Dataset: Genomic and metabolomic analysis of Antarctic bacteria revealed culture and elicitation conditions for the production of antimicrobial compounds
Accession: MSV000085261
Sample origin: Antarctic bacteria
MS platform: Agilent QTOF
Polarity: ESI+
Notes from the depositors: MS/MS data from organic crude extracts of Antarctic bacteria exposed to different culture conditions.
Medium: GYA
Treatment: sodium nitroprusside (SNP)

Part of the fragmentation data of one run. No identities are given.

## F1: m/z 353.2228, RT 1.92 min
#1 59.0483 -> 22
#2 71.0458 -> 29
#3 109.0977 -> 36
#4 135.1154 -> 21
#5 195.9847 -> 25
#6 203.0765 -> 32
#7 209.0955 -> 23
#8 225.1153 -> 19
#9 255.0283 -> 21
#10 335.2170 -> 463
#11 336.2237 -> 73
#12 337.2292 -> 21
#13 339.0804 -> 21
#14 353.2271 -> 999

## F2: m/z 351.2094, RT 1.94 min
#1 149.0934 -> 59
#2 225.1062 -> 440
#3 228.0890 -> 55
#4 235.1238 -> 66
#5 305.1576 -> 42
#6 335.2176 -> 999
#7 336.2208 -> 289
#8 351.2108 -> 666

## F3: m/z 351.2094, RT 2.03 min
#1 315.3358 -> 770
#2 317.0886 -> 999
#3 333.0757 -> 550

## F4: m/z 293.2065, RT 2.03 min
#1 67.0150 -> 223
#2 79.0067 -> 523
#3 81.0242 -> 274
#4 83.0398 -> 216
#5 94.9978 -> 243
#6 99.0370 -> 834
#7 109.0535 -> 700
#8 135.0660 -> 196
#9 138.0459 -> 259
#10 157.0558 -> 712
#11 163.0596 -> 339
#12 178.1066 -> 351
#13 182.9669 -> 371
#14 185.0588 -> 288
#15 189.0727 -> 203
#16 195.0811 -> 999
#17 206.0738 -> 384
#18 229.1469 -> 389
#19 275.1410 -> 991
#20 276.1506 -> 368
#21 277.1591 -> 399
#22 277.1849 -> 264

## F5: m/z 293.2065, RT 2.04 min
#1 55.0135 -> 999
#2 56.0168 -> 215
#3 57.0315 -> 148
#4 67.0104 -> 819
#5 69.0261 -> 342
#6 76.9932 -> 617
#7 79.0103 -> 469
#8 80.9893 -> 240
#9 81.0241 -> 377
#10 91.0047 -> 481
#11 93.0211 -> 299
#12 98.9941 -> 158
#13 107.0052 -> 203
#14 108.0022 -> 135
#15 109.0155 -> 183
#16 117.0165 -> 158
#17 120.0366 -> 460
#18 120.9192 -> 212
#19 130.0101 -> 162
#20 149.9589 -> 158
#21 174.9593 -> 427
#22 195.0453 -> 261

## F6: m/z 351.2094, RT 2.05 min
#1 103.0415 -> 999
#2 219.1821 -> 897
#3 254.1382 -> 812
#4 297.0745 -> 313
#5 335.2310 -> 639

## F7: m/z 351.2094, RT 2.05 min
#1 62.9850 -> 640
#2 85.0644 -> 669
#3 125.0587 -> 257
#4 146.0637 -> 97
#5 176.0793 -> 175
#6 207.1617 -> 277
#7 210.0874 -> 238
#8 211.0959 -> 253
#9 217.0770 -> 303
#10 221.1139 -> 152
#11 224.1320 -> 255
#12 225.1118 -> 481
#13 231.1011 -> 250
#14 274.1263 -> 357
#15 283.1296 -> 392
#16 291.2430 -> 532
#17 323.1727 -> 999
#18 333.2014 -> 512
#19 334.2233 -> 292
#20 334.2461 -> 325

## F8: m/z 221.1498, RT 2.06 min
#1 53.0423 -> 999
#2 55.0195 -> 510
#3 55.0574 -> 762
#4 56.0632 -> 415
#5 57.0353 -> 398
#6 67.0581 -> 451
#7 77.0407 -> 423
#8 79.0568 -> 356
#9 81.0730 -> 286
#10 95.0508 -> 344
#11 95.0875 -> 266
#12 105.0723 -> 429
#13 107.0646 -> 327
#14 109.0536 -> 304
#15 124.0778 -> 376
#16 133.0592 -> 238
#17 133.0848 -> 352
#18 154.0623 -> 263
#19 164.0643 -> 349
#20 193.0492 -> 324
#21 205.0759 -> 301
#22 217.9692 -> 411

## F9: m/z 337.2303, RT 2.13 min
#1 57.0680 -> 83
#2 140.0557 -> 50
#3 200.1392 -> 6
#4 279.2276 -> 17
#5 337.2332 -> 999

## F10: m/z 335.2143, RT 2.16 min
#1 67.0519 -> 154
#2 79.0529 -> 89
#3 83.0855 -> 100
#4 111.0398 -> 55
#5 127.0337 -> 151
#6 133.0511 -> 143
#7 139.8391 -> 23
#8 163.9841 -> 72
#9 176.9865 -> 72
#10 181.1213 -> 78
#11 195.0847 -> 116
#12 235.0344 -> 44
#13 301.2193 -> 47
#14 304.1801 -> 76
#15 331.8474 -> 30
#16 335.2154 -> 999

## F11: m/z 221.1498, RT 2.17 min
#1 50.0033 -> 215
#2 53.0380 -> 999
#3 55.0519 -> 543
#4 67.0530 -> 790
#5 76.0160 -> 374
#6 77.0365 -> 348
#7 79.0567 -> 212
#8 81.0471 -> 105
#9 81.0661 -> 550
#10 91.0538 -> 582
#11 93.0674 -> 79
#12 105.0707 -> 725
#13 107.0851 -> 54
#14 109.0479 -> 599
#15 110.0144 -> 258
#16 113.0597 -> 75
#17 123.9968 -> 439
#18 125.0081 -> 407
#19 129.0684 -> 373
#20 164.0907 -> 244
#21 179.0739 -> 267

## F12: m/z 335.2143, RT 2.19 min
#1 71.0518 -> 30
#2 86.0956 -> 41
#3 113.0919 -> 31
#4 114.0666 -> 36
#5 179.0750 -> 10
#6 181.0797 -> 13
#7 194.1208 -> 16
#8 199.1445 -> 10
#9 234.1056 -> 20
#10 248.0937 -> 36
#11 248.1530 -> 14
#12 251.1695 -> 24
#13 253.1431 -> 6
#14 262.0381 -> 42
#15 317.2188 -> 24
#16 318.1364 -> 15
#17 318.2366 -> 25
#18 333.2793 -> 5
#19 333.6709 -> 11
#20 335.2181 -> 999
